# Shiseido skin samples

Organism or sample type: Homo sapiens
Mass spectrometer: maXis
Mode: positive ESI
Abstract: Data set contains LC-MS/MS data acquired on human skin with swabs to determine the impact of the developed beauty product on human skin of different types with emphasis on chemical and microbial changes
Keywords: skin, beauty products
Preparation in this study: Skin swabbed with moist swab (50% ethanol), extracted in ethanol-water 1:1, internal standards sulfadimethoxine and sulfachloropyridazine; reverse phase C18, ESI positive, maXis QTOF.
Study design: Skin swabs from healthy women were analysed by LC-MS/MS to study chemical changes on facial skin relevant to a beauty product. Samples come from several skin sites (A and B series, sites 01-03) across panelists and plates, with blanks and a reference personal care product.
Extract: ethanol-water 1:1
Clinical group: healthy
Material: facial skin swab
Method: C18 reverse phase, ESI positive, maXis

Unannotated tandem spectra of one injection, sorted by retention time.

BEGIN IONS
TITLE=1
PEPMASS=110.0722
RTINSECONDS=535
110.073 100
END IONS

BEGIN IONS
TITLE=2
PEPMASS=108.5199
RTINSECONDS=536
108.082 100
END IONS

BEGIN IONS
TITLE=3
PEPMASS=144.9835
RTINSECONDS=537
103.955 13
121.967 91
123.970 19
131.964 32
144.981 100
END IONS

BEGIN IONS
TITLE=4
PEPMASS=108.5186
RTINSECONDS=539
108.056 100
END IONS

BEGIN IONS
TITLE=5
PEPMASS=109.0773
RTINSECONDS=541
108.081 25
109.077 100
END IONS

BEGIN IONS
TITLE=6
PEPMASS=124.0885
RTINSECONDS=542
105.040 1
124.087 100
END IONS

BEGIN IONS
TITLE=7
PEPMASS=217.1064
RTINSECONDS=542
91.147 3
217.104 100
END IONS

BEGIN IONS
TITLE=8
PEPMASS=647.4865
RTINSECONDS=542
115.113 67
117.091 31
173.155 94
174.159 31
175.134 100
176.132 21
233.173 33
612.734 22
645.462 21
645.936 18
END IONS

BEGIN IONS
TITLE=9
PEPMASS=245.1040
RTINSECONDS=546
107.967 69
124.094 28
175.958 25
178.058 22
245.101 100
END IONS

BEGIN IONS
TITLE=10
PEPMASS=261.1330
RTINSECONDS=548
90.977 3
261.132 100
END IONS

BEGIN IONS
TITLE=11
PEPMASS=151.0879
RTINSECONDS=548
133.075 100
END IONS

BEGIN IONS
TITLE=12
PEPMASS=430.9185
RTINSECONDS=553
158.965 31
158.991 45
175.031 44
209.227 40
226.952 100
305.148 44
314.999 41
368.887 31
372.250 22
429.357 49
END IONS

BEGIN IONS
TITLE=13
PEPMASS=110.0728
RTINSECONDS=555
93.044 39
110.069 100
END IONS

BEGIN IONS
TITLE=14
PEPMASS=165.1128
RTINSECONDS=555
137.103 7
165.112 100
END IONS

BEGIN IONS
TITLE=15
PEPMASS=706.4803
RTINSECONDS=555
115.080 17
115.108 18
117.092 26
133.088 21
246.222 18
258.159 13
539.021 12
562.493 13
581.748 13
706.473 100
END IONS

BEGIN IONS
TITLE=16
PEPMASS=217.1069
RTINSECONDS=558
80.954 3
90.974 16
104.009 7
217.104 100
END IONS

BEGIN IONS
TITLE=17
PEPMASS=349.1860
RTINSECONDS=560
278.991 8
302.876 5
304.284 9
334.133 8
347.203 11
349.185 100
END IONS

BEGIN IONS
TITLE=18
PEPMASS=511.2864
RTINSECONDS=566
142.938 100
142.993 4
144.934 6
160.949 15
287.175 4
309.898 4
468.833 4
469.370 4
496.653 3
511.285 46
END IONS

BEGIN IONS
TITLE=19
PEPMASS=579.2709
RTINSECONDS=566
142.941 17
147.118 6
160.959 6
164.921 100
171.172 4
182.930 5
210.924 44
330.884 4
466.801 5
579.272 19
END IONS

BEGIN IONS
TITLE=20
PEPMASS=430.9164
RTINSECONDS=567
90.973 60
226.953 78
298.011 71
298.902 74
300.879 100
339.972 51
365.013 100
429.252 55
429.289 90
429.352 55
END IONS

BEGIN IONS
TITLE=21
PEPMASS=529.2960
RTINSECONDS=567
142.939 100
294.937 15
300.883 12
395.822 8
438.781 18
467.364 9
511.280 61
512.305 14
527.263 7
527.435 10
END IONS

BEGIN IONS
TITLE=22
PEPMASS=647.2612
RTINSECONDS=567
124.955 8
142.939 12
164.921 100
166.918 15
232.907 88
234.905 8
354.910 10
579.463 7
645.488 8
647.254 31
END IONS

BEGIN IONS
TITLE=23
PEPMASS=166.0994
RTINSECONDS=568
124.087 81
125.081 100
139.084 86
END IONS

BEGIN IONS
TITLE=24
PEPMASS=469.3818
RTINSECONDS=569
104.975 11
106.955 10
148.020 23
220.042 7
240.956 5
252.888 22
344.101 5
344.821 15
403.050 3
469.378 100
END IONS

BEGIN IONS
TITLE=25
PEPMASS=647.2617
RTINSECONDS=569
142.940 12
161.143 11
163.945 11
164.922 100
232.908 74
234.915 11
250.923 12
278.910 16
643.099 11
647.258 41
END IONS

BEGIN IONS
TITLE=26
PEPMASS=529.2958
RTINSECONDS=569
90.983 20
142.939 100
158.911 18
211.206 17
226.946 21
366.865 24
465.018 18
511.281 73
512.286 28
529.304 34
END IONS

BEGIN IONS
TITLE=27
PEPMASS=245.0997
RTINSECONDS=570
245.098 100
245.131 97
END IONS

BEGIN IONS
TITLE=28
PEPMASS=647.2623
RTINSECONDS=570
164.921 100
180.958 11
182.932 10
232.909 52
278.916 20
278.935 15
342.994 11
629.797 15
645.449 13
647.263 30
END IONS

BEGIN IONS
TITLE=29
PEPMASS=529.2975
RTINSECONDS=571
94.947 11
142.940 100
178.903 13
190.906 12
226.951 25
452.850 14
511.285 69
512.297 23
527.271 14
527.436 12
END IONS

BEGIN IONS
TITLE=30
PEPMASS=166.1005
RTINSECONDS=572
124.087 100
148.088 21
150.078 24
END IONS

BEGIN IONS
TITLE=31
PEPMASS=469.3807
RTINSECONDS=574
88.999 8
184.887 11
208.986 12
224.104 11
263.097 8
285.130 2
287.170 10
313.136 8
403.005 9
469.377 100
END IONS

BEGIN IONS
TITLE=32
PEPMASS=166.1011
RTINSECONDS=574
107.972 89
124.086 62
148.097 100
149.089 60
END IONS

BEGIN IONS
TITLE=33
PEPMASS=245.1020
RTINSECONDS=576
90.981 100
124.089 50
176.067 68
178.909 78
193.146 11
200.872 58
END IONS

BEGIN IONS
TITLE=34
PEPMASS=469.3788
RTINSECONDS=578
158.957 9
302.175 17
331.851 21
335.140 27
421.783 25
422.798 24
424.167 14
424.855 20
441.801 29
469.372 100
END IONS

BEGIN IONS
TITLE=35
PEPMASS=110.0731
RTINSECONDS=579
109.078 19
110.069 100
END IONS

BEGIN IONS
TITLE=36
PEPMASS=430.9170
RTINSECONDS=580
125.133 13
158.965 19
226.951 100
293.127 12
294.936 35
295.098 13
362.929 13
368.873 12
384.841 11
386.892 16
END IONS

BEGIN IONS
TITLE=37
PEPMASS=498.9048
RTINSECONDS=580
191.903 24
222.906 14
226.950 100
232.889 21
296.984 24
300.892 25
430.987 17
456.984 23
480.789 27
496.447 17
END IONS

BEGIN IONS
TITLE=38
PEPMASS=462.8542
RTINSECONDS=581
90.979 42
158.965 100
226.957 43
226.986 39
256.963 30
299.066 25
326.876 37
330.844 22
348.897 33
395.081 28
END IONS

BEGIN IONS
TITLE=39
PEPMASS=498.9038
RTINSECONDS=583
90.974 29
212.033 38
226.926 33
226.954 100
239.982 27
322.863 23
362.824 20
362.855 34
362.924 26
436.822 20
END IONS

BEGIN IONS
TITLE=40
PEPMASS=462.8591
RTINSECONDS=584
90.977 44
158.964 33
184.893 18
226.951 100
261.134 9
294.946 17
316.184 13
334.161 13
338.859 12
419.937 11
END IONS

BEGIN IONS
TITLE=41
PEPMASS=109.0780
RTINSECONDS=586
109.079 100
109.498 15
END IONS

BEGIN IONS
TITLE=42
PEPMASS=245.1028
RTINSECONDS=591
107.968 15
187.122 24
203.154 14
245.103 100
END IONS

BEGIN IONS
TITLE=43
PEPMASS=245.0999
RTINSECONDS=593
107.965 15
120.989 24
133.960 15
243.163 13
245.100 100
END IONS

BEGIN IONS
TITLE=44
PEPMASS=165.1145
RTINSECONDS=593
80.948 13
83.033 4
123.096 17
148.092 18
165.111 100
END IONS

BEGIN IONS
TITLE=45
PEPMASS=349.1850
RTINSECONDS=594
90.979 11
262.163 9
272.230 7
280.902 7
289.053 8
347.172 11
347.204 9
349.185 100
END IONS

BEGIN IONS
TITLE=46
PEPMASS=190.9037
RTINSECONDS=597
151.110 100
END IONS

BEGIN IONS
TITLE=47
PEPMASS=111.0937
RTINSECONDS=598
79.019 27
92.949 53
97.010 68
97.030 100
98.967 33
100.011 48
100.035 33
106.015 31
109.020 58
111.092 86
END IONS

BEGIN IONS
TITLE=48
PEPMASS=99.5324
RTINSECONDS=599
79.019 46
87.005 5
88.004 4
88.024 100
90.020 3
91.026 6
96.012 4
97.012 11
97.030 76
98.008 4
END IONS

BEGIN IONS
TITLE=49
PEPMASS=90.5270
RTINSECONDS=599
79.017 60
81.522 5
88.023 100
88.526 7
END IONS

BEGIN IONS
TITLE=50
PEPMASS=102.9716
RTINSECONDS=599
79.020 2
80.020 2
81.013 4
84.961 100
88.003 2
88.023 13
92.018 2
97.030 11
100.034 2
102.970 30
END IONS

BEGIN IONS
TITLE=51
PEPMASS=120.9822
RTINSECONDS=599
84.960 100
102.971 51
120.981 50
END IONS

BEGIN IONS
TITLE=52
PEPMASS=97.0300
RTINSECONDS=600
87.004 81
95.011 83
97.028 100
END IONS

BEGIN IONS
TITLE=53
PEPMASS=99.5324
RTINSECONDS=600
79.019 43
81.004 3
83.006 3
87.005 6
88.024 100
89.030 2
91.030 8
97.029 53
END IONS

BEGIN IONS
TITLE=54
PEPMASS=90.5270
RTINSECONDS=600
79.020 37
88.024 100
END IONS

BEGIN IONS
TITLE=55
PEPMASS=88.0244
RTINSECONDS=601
79.019 100
END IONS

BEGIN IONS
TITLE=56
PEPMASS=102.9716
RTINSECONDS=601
79.018 17
81.013 3
84.960 100
87.966 2
88.024 28
97.029 23
97.991 2
102.970 23
END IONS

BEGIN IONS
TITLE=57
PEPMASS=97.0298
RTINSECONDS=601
78.001 58
78.997 100
88.026 44
END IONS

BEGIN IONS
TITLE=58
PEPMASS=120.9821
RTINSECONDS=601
84.960 100
102.971 62
120.981 44
END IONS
